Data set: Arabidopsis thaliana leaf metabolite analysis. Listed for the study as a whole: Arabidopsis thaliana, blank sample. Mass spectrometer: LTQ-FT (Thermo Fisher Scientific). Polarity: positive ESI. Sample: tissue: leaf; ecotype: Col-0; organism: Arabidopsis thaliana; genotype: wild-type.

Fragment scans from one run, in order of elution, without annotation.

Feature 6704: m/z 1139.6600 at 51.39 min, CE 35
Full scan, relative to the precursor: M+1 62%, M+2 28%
       mz    Height
1010.4629         4
1079.6412         5
1080.9661         8
1081.6628       100
1082.6349        70
1083.7272         4
1111.6064         4
1121.0067         4
1121.6250        41
1122.6377        33

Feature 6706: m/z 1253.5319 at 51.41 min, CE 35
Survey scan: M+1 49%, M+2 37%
       mz    Height
 609.2714       100
 830.0250         4
 873.9503        14
 874.8787         6
 875.8335        12
 876.8451         4
 996.5796         8
 997.6254         5
1234.8350        17
1235.9225        11

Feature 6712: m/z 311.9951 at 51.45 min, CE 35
       mz    Height
 204.0028        31
 243.9932        16
 246.0846        93
 247.1069        53
 248.1142        35
 268.9166        19
 269.9221        58
 282.0122        47
 283.0258        35
 283.9933       100

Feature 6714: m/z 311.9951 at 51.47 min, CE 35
       mz    Height
 204.0778        37
 246.0558       100
 247.0464        46
 248.1131        28
 267.9579        22
 269.0845        23
 270.0580        52
 282.0015        56
 283.0435        35
 283.9968        94

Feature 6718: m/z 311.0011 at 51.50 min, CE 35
       mz    Height
 202.0822        13
 203.9098        26
 244.0111        29
 246.0802        70
 247.1181        23
 267.9030        56
 269.9597        18
 281.9575       100
 283.0101        12
 283.9764        27

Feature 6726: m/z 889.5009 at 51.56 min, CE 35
       mz    Height
 505.1720        13
 506.2892         3
 537.3369         8
 565.2732       100
 566.2780        26
 567.4436         3
 593.3502         5
 829.4465        12
 830.5099         7
 869.5016         5

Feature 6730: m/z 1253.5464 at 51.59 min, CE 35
       mz    Height
 609.2092       100
 874.0332         8
 875.9801         6
 995.8092         3
 996.6389         8
 997.6483         6
 998.6423         3
1234.8304        17
1235.8031        11
1236.8104         4

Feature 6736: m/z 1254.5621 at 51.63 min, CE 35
       mz    Height
 448.2933         4
 609.2866       100
 610.2362        19
 983.5137         4
 996.6476         4
 997.7151        10
 998.7109         3
1217.1549         3
1235.8313        20
1236.8625         8

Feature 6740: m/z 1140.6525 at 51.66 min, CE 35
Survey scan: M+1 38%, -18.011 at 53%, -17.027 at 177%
       mz    Height
1010.5291         4
1053.4987         3
1081.5470       100
1082.5942        58
1083.6279        26
1111.6697         3
1120.9641         3
1121.6204        32
1122.6428        24
1123.6355         9

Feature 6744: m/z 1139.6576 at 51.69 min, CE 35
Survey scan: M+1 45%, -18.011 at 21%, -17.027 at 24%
       mz    Height
1010.5214         3
1053.5336         3
1079.6195         5
1081.5504       100
1082.6104        57
1083.5883         5
1111.5638         4
1121.6115        39
1122.6110        20
1123.7068         2

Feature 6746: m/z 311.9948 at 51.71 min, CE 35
       mz    Height
 203.9881        32
 245.2308        18
 246.1068        97
 247.1304        46
 248.0874        38
 268.9804        24
 269.8834        73
 282.0093        49
 283.0653        49
 283.9930       100

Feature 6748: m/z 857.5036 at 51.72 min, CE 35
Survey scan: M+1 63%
       mz    Height
 505.2658         2
 533.2325       100
 534.3556        22
 565.2988        83
 566.2748        24
 567.3580         2
 695.3879         3
 826.5713         2
 837.9196        10
 839.1633         2

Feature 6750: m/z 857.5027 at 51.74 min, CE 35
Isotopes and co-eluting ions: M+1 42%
       mz    Height
 505.2178         1
 533.2633       100
 534.2610        23
 565.2847        86
 566.3746        22
 797.6399         2
 825.2710         1
 837.6779         6
 838.6659         2
 839.3676         2

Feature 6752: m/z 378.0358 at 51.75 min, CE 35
       mz    Height
 307.9608        14
 309.2213        25
 309.9952       100
 311.0027        11

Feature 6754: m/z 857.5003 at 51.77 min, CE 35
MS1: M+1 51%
       mz    Height
 315.3358         2
 505.2570         2
 533.2448       100
 534.3339        23
 565.3157        80
 566.3037        22
 695.5127         2
 797.5145         1
 837.6516         3
 838.3793         2

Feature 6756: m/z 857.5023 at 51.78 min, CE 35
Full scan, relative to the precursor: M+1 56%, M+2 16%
       mz    Height
 371.4436         1
 403.4001         1
 505.3590         2
 533.2921       100
 534.3394        23
 565.2596        92
 566.2877        18
 825.4971         2
 837.5127         6
 838.4581         2

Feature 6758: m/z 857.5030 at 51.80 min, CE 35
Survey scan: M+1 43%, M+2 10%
       mz    Height
 505.3938         2
 533.2421       100
 534.2458        26
 535.1927         2
 565.2952        87
 566.3532        21
 695.4751         3
 825.4143         1
 837.6761         3
 839.0250         1

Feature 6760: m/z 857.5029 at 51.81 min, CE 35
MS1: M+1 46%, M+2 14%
       mz    Height
 533.2321       100
 534.2420        27
 535.2303         1
 565.2889        88
 566.3364        25
 695.4626         2
 825.3126         1
 826.4595         1

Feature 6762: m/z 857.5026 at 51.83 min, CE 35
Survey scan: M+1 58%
       mz    Height
 403.3732         1
 533.2795       100
 534.3489        23
 535.2926         1
 565.2946        90
 566.3113        24
 695.4308         3
 837.8638         2

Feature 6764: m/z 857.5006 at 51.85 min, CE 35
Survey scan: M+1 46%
       mz    Height
 347.1933         1
 371.3042         2
 533.2766       100
 534.2872        24
 565.2576        92
 566.2855        27
 677.4706         1
 695.4838         3
 696.5309         1
 837.6124         3

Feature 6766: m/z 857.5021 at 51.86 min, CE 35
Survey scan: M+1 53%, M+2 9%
       mz    Height
 371.2415         1
 533.3051       100
 534.2941        25
 565.2534        90
 566.3031        25
 695.5097         3
 825.5623         1
 837.4994         1
 838.4777         1

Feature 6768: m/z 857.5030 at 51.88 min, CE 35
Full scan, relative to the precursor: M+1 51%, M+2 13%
       mz    Height
 315.2042         1
 533.2654       100
 534.2616        25
 535.2428         2
 565.2950       100
 566.2781        25
 567.2892         2
 695.5520         2
 696.4407         1
 837.5702         3

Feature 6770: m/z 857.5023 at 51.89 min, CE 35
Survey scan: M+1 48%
       mz    Height
 275.2166         1
 315.2437         2
 533.2772        90
 534.3824        21
 565.2544       100
 566.2836        25
 567.3114         1
 695.4012         2
 837.8053         3
 838.8126         2

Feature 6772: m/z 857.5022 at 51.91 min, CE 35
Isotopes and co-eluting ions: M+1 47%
       mz    Height
 371.1892         1
 403.1893         1
 533.2112        93
 534.3188        25
 565.2911       100
 566.3727        25
 677.6024         1
 695.3510         3
 825.6038         1

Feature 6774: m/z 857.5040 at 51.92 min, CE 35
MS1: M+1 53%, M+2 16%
       mz    Height
 533.2795        92
 534.3081        21
 565.2636       100
 566.2434        27
 567.3524         1
 695.4128         2
 696.5685         1
 837.4670         2

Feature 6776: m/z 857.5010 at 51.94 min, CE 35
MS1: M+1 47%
       mz    Height
 315.3767         1
 371.1816         1
 533.2704        98
 534.3803        17
 565.2570       100
 566.2579        25
 567.3148         1
 695.3715         3
 837.2506         2
 838.0765         1

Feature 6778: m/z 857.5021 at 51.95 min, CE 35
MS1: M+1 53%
       mz    Height
 347.3058         2
 533.2200        86
 534.2957        18
 535.2693         1
 553.4762         2
 565.3076       100
 566.3253        27
 695.4810         2
 825.4941         1
 837.7046         3

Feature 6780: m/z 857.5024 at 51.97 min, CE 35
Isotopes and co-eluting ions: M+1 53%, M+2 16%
       mz    Height
 315.3116         1
 403.2002         1
 533.2327        77
 534.3242        21
 565.2614       100
 566.3188        24
 567.4385         2
 695.4587         2
 837.9917         1
 838.9249         2

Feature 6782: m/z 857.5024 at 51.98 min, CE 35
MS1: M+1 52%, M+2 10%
       mz    Height
 347.2836         1
 371.2438         1
 533.3138        77
 534.2719        18
 565.2701       100
 566.2750        23
 695.5193         2
 825.4318         1
 837.4066         2
 838.2690         1

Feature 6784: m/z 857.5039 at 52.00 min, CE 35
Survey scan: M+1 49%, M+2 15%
       mz    Height
 371.2098         1
 533.2651        77
 534.4017        18
 565.2886       100
 566.3506        27
 659.3781         1
 695.4666         2
 696.6005         1
 825.4720         1
 837.6781         1

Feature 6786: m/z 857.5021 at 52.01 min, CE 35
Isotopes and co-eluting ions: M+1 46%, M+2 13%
       mz    Height
 403.3439         1
 533.2911        85
 534.3619        20
 565.2524       100
 566.2267        26
 567.2207         2
 659.5641         1
 695.2993         2
 696.5227         2
 838.6711         1

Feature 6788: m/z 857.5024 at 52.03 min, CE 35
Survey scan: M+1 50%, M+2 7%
       mz    Height
 533.2822        83
 534.2926        19
 535.4246         1
 553.3724         2
 565.2419       100
 566.2603        23
 567.5287         1
 695.6870         3
 696.6450         1
 837.7028         3

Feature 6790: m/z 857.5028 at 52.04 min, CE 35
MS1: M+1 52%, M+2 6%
       mz    Height
 315.2820         2
 533.3116        77
 534.2618        20
 535.3837         1
 565.2533       100
 566.3741        25
 567.4465         1
 695.5619         2
 837.5978         6

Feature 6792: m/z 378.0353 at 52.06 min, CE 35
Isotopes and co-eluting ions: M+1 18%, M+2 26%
       mz    Height
 307.9568        11
 309.1744        21
 310.0179       100
 310.9598        13

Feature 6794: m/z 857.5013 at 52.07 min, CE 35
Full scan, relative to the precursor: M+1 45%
       mz    Height
 315.0972         1
 403.3213         1
 533.2108        86
 534.2161        20
 565.3031       100
 566.3593        26
 695.4228         3
 833.2323         2
 837.3251         4
 838.1241         2

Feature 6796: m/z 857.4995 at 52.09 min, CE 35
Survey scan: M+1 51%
       mz    Height
 403.2690         1
 533.2415        77
 534.1753        20
 535.3025         1
 553.3667         1
 565.2345       100
 566.1962        26
 659.5128         2
 695.4192         3
 837.5619         3

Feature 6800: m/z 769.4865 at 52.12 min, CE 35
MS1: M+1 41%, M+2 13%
       mz    Height
 491.2892       100
 492.3661        25
 519.2917        42
 520.3151        11

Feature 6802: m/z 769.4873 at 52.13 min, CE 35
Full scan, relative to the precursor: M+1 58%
       mz    Height
 491.2719       100
 492.2406        25
 519.3222        42
 520.3965        11

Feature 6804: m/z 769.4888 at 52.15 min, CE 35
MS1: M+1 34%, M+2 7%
       mz    Height
 491.2372       100
 492.2538        23
 519.2720        40
 520.2810        11

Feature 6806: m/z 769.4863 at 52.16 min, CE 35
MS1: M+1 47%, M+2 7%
       mz    Height
 491.2540       100
 492.3627        21
 519.2770        41
 520.2693         9

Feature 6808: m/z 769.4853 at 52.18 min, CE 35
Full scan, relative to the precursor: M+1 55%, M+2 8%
       mz    Height
 491.3050       100
 492.2788        21
 519.3046        39
 520.3462        10

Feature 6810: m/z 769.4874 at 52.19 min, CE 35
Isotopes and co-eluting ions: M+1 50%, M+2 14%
       mz    Height
 491.2698       100
 492.2868        22
 519.2683        40
 520.3870        10

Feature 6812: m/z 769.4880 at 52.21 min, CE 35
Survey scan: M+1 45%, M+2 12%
       mz    Height
 491.2946       100
 492.2901        19
 519.3191        40
 520.2984        11

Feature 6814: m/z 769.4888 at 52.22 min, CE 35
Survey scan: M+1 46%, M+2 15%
       mz    Height
 491.2678       100
 492.3397        21
 519.2997        39
 520.2847        10

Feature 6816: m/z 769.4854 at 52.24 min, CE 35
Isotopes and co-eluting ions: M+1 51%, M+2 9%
       mz    Height
 491.2422       100
 492.3163        23
 519.3094        43
 520.2729        11

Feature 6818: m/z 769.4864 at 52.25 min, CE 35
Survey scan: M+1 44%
       mz    Height
 491.2469       100
 492.2641        20
 519.3002        41
 520.2708        11

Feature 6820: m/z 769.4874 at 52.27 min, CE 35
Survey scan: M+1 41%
       mz    Height
 491.2125       100
 492.2182        22
 519.3027        42
 520.3872        10

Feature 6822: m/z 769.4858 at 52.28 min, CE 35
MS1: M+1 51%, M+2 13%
       mz    Height
 491.2341       100
 492.2690        21
 519.2954        43
 520.3189        10

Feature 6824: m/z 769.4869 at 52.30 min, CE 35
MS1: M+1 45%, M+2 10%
       mz    Height
 491.2339       100
 492.3136        25
 519.3206        42
 520.3695        12

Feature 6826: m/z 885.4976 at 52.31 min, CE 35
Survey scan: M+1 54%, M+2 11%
       mz    Height
 371.3234         1
 375.2024         2
 533.2563       100
 534.2555        24
 535.3361         1
 593.3153        44
 594.3629        11
 723.4546         2
 825.3893        18
 826.4402         9

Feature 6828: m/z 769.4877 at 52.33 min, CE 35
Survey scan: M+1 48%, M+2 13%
       mz    Height
 491.2386       100
 492.3837        22
 519.3041        49
 520.3684        13

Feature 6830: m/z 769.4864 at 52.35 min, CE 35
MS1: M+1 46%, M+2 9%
       mz    Height
 491.2827       100
 492.2768        21
 519.3052        41
 520.3088        10
 607.4493         1

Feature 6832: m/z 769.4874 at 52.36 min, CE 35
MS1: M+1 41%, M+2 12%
       mz    Height
 469.2140         1
 491.2915       100
 492.2827        22
 519.3245        40
 520.2651        10

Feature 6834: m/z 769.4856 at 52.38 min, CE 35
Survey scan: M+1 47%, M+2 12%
       mz    Height
 491.3034       100
 492.2896        25
 519.2841        44
 520.2476        11

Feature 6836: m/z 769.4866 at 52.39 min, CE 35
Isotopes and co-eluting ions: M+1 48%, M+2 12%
       mz    Height
 243.2962         1
 491.2651       100
 492.2561        21
 519.2563        40
 520.2371        11

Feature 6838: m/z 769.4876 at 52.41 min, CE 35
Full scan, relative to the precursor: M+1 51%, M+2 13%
       mz    Height
 491.2739       100
 492.2260        21
 519.2687        40
 520.2494        10

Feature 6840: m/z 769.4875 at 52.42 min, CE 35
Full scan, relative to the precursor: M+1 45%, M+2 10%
       mz    Height
 491.2340       100
 492.2290        24
 519.2755        37
 520.3929        12

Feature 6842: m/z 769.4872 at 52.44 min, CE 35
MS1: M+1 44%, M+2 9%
       mz    Height
 491.2284       100
 492.2675        22
 519.2713        36
 520.2240         9

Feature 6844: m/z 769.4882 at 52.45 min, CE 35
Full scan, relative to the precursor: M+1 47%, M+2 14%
       mz    Height
 491.2556       100
 492.3365        19
 519.2510        45
 520.2971        12

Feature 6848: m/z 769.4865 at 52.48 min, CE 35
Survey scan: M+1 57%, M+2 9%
       mz    Height
 491.2524       100
 492.2971        22
 519.2769        39
 520.3315        12

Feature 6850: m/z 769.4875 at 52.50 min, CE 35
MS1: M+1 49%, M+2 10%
       mz    Height
 469.3324         1
 491.2333       100
 492.2473        22
 519.3003        34
 520.3795        10

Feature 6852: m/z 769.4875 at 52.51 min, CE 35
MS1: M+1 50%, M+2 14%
       mz    Height
 491.2717       100
 492.2724        23
 519.2871        38
 520.3557        11

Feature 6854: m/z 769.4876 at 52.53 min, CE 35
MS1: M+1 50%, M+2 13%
       mz    Height
 491.2342       100
 492.2785        25
 519.2157        39
 520.2903        11

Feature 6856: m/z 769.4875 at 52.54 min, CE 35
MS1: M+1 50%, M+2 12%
       mz    Height
 307.3234         1
 491.2866       100
 492.3696        25
 519.3542        44
 520.3975        13

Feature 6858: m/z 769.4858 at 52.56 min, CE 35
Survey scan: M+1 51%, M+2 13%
       mz    Height
 491.2323       100
 492.2537        24
 519.3258        38
 520.3716        10

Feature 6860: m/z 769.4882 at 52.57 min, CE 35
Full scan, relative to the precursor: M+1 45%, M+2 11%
       mz    Height
 491.2530       100
 492.3844        21
 519.2897        40
 520.2747         9

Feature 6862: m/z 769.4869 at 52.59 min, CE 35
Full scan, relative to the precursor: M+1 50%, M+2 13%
       mz    Height
 491.2108       100
 492.2982        21
 519.3101        37
 520.3986        12

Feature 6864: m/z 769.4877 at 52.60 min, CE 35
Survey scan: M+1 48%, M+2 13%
       mz    Height
 491.2047       100
 492.2799        26
 519.2606        40
 520.4170         8

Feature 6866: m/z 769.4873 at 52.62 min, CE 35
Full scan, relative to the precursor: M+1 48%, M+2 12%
       mz    Height
 491.2478       100
 492.2599        23
 519.2998        42
 520.3739        12

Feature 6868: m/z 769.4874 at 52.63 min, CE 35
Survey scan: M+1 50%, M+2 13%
       mz    Height
 491.2146       100
 492.2277        21
 519.2429        38
 520.3888         9

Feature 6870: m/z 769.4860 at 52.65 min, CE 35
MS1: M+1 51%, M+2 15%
       mz    Height
 491.2148       100
 492.2440        21
 519.2481        37
 520.2742        10

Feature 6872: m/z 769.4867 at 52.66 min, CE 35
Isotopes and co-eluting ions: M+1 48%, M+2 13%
       mz    Height
 491.2292       100
 492.2223        23
 519.2711        41
 520.3683        10

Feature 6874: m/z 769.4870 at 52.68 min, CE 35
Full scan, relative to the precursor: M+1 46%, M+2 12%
       mz    Height
 491.2576       100
 492.2426        21
 519.2855        38
 520.3203        12

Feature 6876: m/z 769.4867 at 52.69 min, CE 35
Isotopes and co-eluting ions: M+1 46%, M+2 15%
       mz    Height
 491.2448       100
 492.3643        24
 519.3152        40
 520.2914        12

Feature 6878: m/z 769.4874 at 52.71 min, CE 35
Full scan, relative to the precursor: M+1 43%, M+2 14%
       mz    Height
 491.2538       100
 492.2965        22
 519.2821        39
 520.2985        10

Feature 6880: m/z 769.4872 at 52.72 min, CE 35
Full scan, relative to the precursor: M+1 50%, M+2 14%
       mz    Height
 491.2306       100
 492.2190        21
 519.3182        39
 520.4115        11

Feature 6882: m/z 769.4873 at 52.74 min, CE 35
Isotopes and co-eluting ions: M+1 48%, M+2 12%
       mz    Height
 491.2308       100
 492.3430        24
 519.2528        35
 520.3463         9

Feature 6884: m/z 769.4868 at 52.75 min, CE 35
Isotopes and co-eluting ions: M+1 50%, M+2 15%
       mz    Height
 491.2626       100
 492.2723        21
 519.2986        39
 520.2531        11

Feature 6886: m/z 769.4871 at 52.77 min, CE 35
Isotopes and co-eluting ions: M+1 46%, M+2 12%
       mz    Height
 243.1409         1
 491.2675       100
 492.2557        21
 519.3280        38
 520.3700         7

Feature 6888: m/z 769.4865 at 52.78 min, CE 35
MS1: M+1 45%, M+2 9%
       mz    Height
 491.1923       100
 492.2993        18
 519.2566        42
 520.3843         9

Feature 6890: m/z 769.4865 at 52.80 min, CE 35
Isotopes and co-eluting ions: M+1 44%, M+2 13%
       mz    Height
 491.2340       100
 492.2831        18
 519.2571        37
 520.2709         8

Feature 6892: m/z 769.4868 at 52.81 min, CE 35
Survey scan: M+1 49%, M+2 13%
       mz    Height
 491.2665       100
 492.3228        21
 519.3138        47
 520.2744        12

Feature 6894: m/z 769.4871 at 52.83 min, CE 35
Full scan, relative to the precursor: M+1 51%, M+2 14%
       mz    Height
 491.2886       100
 492.3518        22
 519.3000        40
 520.3496        11
 607.4843         1

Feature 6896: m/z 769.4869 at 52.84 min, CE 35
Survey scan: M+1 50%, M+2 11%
       mz    Height
 491.2867       100
 492.3311        20
 519.2810        39
 520.3084         9

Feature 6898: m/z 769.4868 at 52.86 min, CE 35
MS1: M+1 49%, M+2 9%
       mz    Height
 491.2794       100
 492.3115        21
 519.3047        38
 520.2662         9

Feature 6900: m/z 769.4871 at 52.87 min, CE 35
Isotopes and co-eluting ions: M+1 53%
       mz    Height
 491.2065       100
 492.2165        23
 519.2800        43
 520.2823        11

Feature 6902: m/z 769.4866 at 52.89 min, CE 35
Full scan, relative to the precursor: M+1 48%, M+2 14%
       mz    Height
 491.2639       100
 492.2972        24
 519.2396        44
 520.3956         9

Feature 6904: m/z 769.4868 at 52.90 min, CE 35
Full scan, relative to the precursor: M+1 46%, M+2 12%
       mz    Height
 491.2614       100
 492.2536        21
 519.2552        39
 520.2661        10

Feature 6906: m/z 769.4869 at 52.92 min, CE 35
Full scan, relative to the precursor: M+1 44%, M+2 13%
       mz    Height
 491.2899       100
 492.3411        20
 519.2637        44
 520.2961        10

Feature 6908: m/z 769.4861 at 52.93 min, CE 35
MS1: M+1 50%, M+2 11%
       mz    Height
 491.2763       100
 492.2984        20
 519.2666        37
 520.3636         9

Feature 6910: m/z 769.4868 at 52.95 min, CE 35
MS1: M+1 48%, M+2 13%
       mz    Height
 491.2189       100
 492.2481        25
 519.2975        38
 520.2975        10

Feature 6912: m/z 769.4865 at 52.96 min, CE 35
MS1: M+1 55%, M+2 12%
       mz    Height
 491.2715       100
 492.3806        23
 519.2856        41
 520.3842        10

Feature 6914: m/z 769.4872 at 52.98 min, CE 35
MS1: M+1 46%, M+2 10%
       mz    Height
 491.2490       100
 492.2718        19
 519.2648        39
 520.2565         8

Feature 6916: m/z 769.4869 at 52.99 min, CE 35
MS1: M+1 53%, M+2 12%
       mz    Height
 491.2628       100
 492.2467        21
 519.2764        40
 520.2581        10

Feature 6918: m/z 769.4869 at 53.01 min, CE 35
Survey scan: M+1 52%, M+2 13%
       mz    Height
 491.2544       100
 492.2474        19
 519.2639        38
 520.4126        12

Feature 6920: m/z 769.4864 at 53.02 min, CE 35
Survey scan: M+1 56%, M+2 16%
       mz    Height
 243.1120         1
 307.2743         1
 491.2638       100
 492.2685        23
 519.2522        38
 520.2959         8

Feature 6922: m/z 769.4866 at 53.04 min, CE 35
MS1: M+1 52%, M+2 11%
       mz    Height
 491.2583       100
 492.2495        23
 519.3495        39
 520.2769        10

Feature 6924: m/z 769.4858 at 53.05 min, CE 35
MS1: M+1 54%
       mz    Height
 491.2967       100
 492.3614        22
 519.2944        39
 520.2753        11

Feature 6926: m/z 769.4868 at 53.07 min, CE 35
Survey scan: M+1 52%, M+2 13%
       mz    Height
 491.2635       100
 492.3576        23
 519.2833        38
 520.2778        10

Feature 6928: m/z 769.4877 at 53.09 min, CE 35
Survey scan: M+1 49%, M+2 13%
       mz    Height
 491.2695       100
 492.2566        22
 519.2615        37
 520.2614         9

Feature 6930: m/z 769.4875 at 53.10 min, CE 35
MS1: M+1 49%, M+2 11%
       mz    Height
 491.2504       100
 492.2826        26
 519.2912        40
 520.4203         8

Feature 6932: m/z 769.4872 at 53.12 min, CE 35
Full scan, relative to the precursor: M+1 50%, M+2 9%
       mz    Height
 491.2686       100
 492.3698        20
 519.3371        40
 520.3207        11

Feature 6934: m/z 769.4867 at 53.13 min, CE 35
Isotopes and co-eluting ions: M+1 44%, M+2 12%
       mz    Height
 491.2736       100
 492.3373        22
 519.2437        47
 520.2677         9

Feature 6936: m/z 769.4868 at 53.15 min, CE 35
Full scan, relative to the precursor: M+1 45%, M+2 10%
       mz    Height
 491.2143       100
 492.3051        22
 519.2611        39
 520.2494        11

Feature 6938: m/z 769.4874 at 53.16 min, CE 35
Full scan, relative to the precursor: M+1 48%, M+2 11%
       mz    Height
 491.2358       100
 492.2922        26
 519.2743        41
 520.3651        10

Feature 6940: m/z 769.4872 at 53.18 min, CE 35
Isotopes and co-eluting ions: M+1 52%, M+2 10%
       mz    Height
 491.2543       100
 492.2769        17
 519.2565        43
 520.3741         9

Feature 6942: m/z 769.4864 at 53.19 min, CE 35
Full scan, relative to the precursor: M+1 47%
       mz    Height
 491.2026       100
 492.1899        22
 519.2635        42
 520.3694        12

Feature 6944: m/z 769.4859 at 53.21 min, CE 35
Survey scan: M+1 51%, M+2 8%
       mz    Height
 491.2576       100
 492.3278        22
 519.2938        41
 520.2676        10

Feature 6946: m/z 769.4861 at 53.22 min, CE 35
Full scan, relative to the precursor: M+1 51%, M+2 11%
       mz    Height
 491.2718       100
 492.3311        21
 519.2657        38
 520.2743        10

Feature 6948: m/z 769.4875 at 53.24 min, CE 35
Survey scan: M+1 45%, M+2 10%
       mz    Height
 491.2300       100
 492.2795        29
 519.2462        44
 520.3125        11

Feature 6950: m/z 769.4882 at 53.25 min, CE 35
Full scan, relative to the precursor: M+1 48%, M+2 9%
       mz    Height
 491.2581       100
 492.2803        25
 519.2694        42
 520.3066        10

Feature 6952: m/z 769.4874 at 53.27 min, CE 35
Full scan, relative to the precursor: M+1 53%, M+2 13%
       mz    Height
 491.2412       100
 492.2026        21
 519.2631        40
 520.3204        11

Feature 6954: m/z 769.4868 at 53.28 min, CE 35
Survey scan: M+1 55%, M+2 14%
       mz    Height
 491.2239       100
 492.2415        22
 519.2570        36
 520.3896         9

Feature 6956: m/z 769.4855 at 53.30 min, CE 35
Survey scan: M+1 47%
       mz    Height
 491.2810       100
 492.2615        20
 519.2747        42
 520.3402         9

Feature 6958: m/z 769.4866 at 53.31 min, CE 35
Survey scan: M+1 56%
       mz    Height
 491.2829       100
 492.3389        22
 519.2902        41
 520.2988        10

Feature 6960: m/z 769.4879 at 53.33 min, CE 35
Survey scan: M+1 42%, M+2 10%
       mz    Height
 491.2742       100
 492.2430        18
 519.2692        37
 520.3633        10

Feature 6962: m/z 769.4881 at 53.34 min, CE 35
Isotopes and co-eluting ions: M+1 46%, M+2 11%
       mz    Height
 491.2495       100
 492.3565        21
 519.3021        40
 520.3692        11

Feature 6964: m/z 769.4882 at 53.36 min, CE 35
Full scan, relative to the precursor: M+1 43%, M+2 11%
       mz    Height
 491.2289       100
 492.2288        21
 519.2559        39
 520.2988         9
